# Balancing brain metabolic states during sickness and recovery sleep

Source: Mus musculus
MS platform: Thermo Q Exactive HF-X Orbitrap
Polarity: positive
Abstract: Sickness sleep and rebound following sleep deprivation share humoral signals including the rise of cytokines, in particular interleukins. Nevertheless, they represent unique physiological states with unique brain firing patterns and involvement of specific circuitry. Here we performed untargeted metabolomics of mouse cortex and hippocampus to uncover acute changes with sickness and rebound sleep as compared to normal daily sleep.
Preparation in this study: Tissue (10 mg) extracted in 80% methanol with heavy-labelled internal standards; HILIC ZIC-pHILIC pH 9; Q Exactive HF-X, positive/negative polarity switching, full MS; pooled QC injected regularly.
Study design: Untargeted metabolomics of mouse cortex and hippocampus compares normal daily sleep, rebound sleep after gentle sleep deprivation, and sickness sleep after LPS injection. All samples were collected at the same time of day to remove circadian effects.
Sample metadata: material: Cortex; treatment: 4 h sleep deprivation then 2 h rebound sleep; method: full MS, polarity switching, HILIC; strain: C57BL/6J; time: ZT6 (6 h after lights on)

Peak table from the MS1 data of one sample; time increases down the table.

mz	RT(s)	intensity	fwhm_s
151.0979	256	4.5e6	8
179.0928	256	4.5e6	6
154.0975	256	3.3e6	8
152.0820	256	3.2e6	5
163.0979	256	3.1e6	8
84.0556	256	2.9e6	5
125.0822	256	2.8e6	5
95.0604	256	2.8e6	5
83.0603	256	2.7e6	8
128.0818	256	2.2e6	7
99.0553	256	2.2e6	5
126.0663	256	2.2e6	5
138.0662	256	2.0e6	6
167.0927	256	1.8e6	6
176.0930	256	1.8e6	6
86.0600	256	1.7e6	90
165.1135	256	1.7e6	7
206.1034	256	1.6e6	5
188.0929	256	1.6e6	6
127.0866	256	1.5e6	5
109.0761	256	1.5e6	6
111.0917	256	1.4e6	8
126.1026	256	1.3e6	8
111.0553	256	1.2e6	5
117.0659	256	1.1e6	8
150.0663	256	1.0e6	7
209.1034	256	1.0e6	5
195.0878	256	1.0e6	5
142.0976	256	9.6e5	8
87.0553	256	9.2e5	6
120.0557	256	6.8e5	8
102.0662	256	5.7e5	6
153.1135	256	5.5e5	8
100.0393	256	5.0e5	7
244.1188	256	4.9e5	9
246.1343	256	4.5e5	5
129.0658	256	4.5e5	11
257.1139	256	4.3e5	6
129.1023	256	4.3e5	5
166.1080	256	3.6e5	6
244.1314	256	3.4e5	5
208.1080	256	3.3e5	97
190.0975	256	3.2e5	9
225.1346	256	3.1e5	6
231.1239	256	2.9e5	5
167.1009	256	2.6e5	8
257.1496	256	2.5e5	25
212.0894	257	4.3e5	24
111.0804	257	2.9e5	42
318.1026	259	6.6e5	16
258.1697	259	6.5e5	11
276.1802	260	4.3e5	16
194.0845	261	4.5e6	12
85.0760	261	2.5e6	5
71.0491	261	9.9e5	6
76.0393	261	4.2e5	5
331.2222	261	4.1e5	15
368.1368	261	2.5e5	12
119.0702	262	5.3e6	6
199.0365	262	1.0e6	14
163.1328	262	9.1e5	428
412.1629	262	6.9e5	17
115.0632	262	4.6e5	15
212.0710	262	3.3e5	29
339.0812	263	2.6e5	19
210.1144	264	9.4e5	9
420.1624	264	3.6e5	15
209.1179	264	2.8e5	7
98.0713	265	1.3e6	5
85.0760	265	1.0e6	5
123.1168	265	6.8e5	24
340.1771	265	3.5e5	11
257.0845	265	2.5e5	34
253.1440	266	1.2e6	12
236.1175	266	6.6e5	14
219.1034	266	3.9e5	14
381.1730	266	2.6e5	12
254.1404	268	4.7e6	12
237.1139	268	2.7e6	12
259.0957	268	4.3e5	11
167.0913	268	3.8e5	15
201.0928	268	3.5e5	12
154.0915	269	2.8e5	6
166.1438	269	2.7e5	176
527.2663	269	2.4e5	16
154.1031	270	3.6e5	9
186.1489	270	2.8e5	238
115.0866	271	3.6e5	10
171.1128	273	5.3e6	65
125.0709	273	4.0e6	8
303.1218	273	3.7e6	16
384.2031	273	3.4e6	26
241.2035	273	3.2e6	20
118.0862	273	3.1e6	6
152.1281	273	1.8e6	71
383.2068	273	9.2e5	25
319.0958	273	8.7e5	13
302.1254	273	7.8e5	17
447.1811	273	3.6e5	18
445.1643	273	2.9e5	41
423.1824	274	2.4e6	27
297.1701	274	1.5e6	21
356.1540	274	3.2e5	21
186.0932	274	3.1e5	24
184.1180	274	2.8e5	20
70.2837	274	2.4e5	20
154.0918	275	3.8e5	17
451.2451	275	2.8e5	20
160.0968	277	4.5e6	12
159.0628	277	3.4e6	18
155.1107	277	3.4e6	21
137.0679	277	1.5e6	17
112.0757	277	1.1e6	21
263.1295	278	3.3e6	20
89.0597	278	1.2e6	24
82.0651	278	1.2e6	21
84.0525	278	1.1e6	20
245.1190	278	9.7e5	20
215.1085	278	5.3e5	19
385.2063	278	4.7e5	24
72.0525	278	4.6e5	21
424.1861	278	4.4e5	24
111.0441	278	3.8e5	12
304.1252	278	3.4e5	15
187.1077	278	3.3e5	15
101.0708	279	7.8e5	15
442.2255	279	4.1e5	21
101.0679	279	3.6e5	21
101.0616	279	3.0e5	13
244.1226	279	2.9e5	18
277.1256	279	2.9e5	16
228.2321	280	2.2e6	25
262.1331	280	8.9e5	18
158.1176	280	5.6e5	20
154.0928	280	2.7e5	13
255.1436	281	3.1e6	19
425.1991	281	1.8e6	20
424.2027	281	1.1e6	19
166.0724	281	9.1e5	15
154.1035	281	5.4e5	10
160.0968	282	4.5e6	10
154.1103	282	5.6e5	20
154.1229	282	5.5e5	19
266.1231	282	3.5e5	19
283.1440	282	3.1e5	21
80.0494	283	1.6e6	24
139.1117	283	3.7e5	243
85.0760	284	2.7e6	6
101.0708	284	1.1e6	7
103.0866	284	9.2e5	12
154.1111	284	5.0e5	21
84.0808	284	3.8e5	6
135.1016	286	3.5e6	72
182.1605	286	1.1e6	18
256.1469	286	3.0e5	20
446.2186	287	2.4e5	25
218.1386	288	3.5e6	25
130.0499	288	2.3e6	29
528.2622	288	4.3e5	27
456.2458	288	3.2e5	24
212.0891	288	3.1e5	23
125.0363	288	2.9e5	20
136.0637	288	2.8e5	20
258.0809	289	1.0e6	34
245.0767	289	7.8e5	12
402.1402	289	2.8e5	13
121.0719	290	6.1e6	5
113.0345	290	2.5e6	12
267.0585	290	2.6e5	11
118.0862	291	2.5e6	21
205.0990	291	2.9e5	8
85.0760	292	2.1e6	6
130.0863	292	1.1e6	12
112.0869	292	7.2e5	7
229.1546	292	4.1e5	32
330.0594	299	1.9e6	36
122.0690	299	8.5e5	16
85.0760	300	3.3e6	5
101.0709	300	1.5e6	16
98.0713	300	1.3e6	5
103.0866	300	8.7e5	7
110.0713	300	8.6e5	5
112.0869	300	8.3e5	5
126.1026	300	7.8e5	8
97.0760	300	5.7e5	5
119.0815	300	5.0e5	8
122.0711	300	4.7e5	5
76.0393	300	4.3e5	5
101.0346	300	4.1e5	5
140.0817	300	3.5e5	10
111.0916	300	3.0e5	11
136.0869	300	2.8e5	6
115.0866	300	2.5e5	8
128.1184	300	2.4e5	15
84.0808	301	4.3e5	5
102.0662	302	4.4e6	16
175.1101	302	1.6e6	6
159.0277	302	3.4e5	10
194.0845	304	2.1e6	10
240.1089	306	1.4e6	18
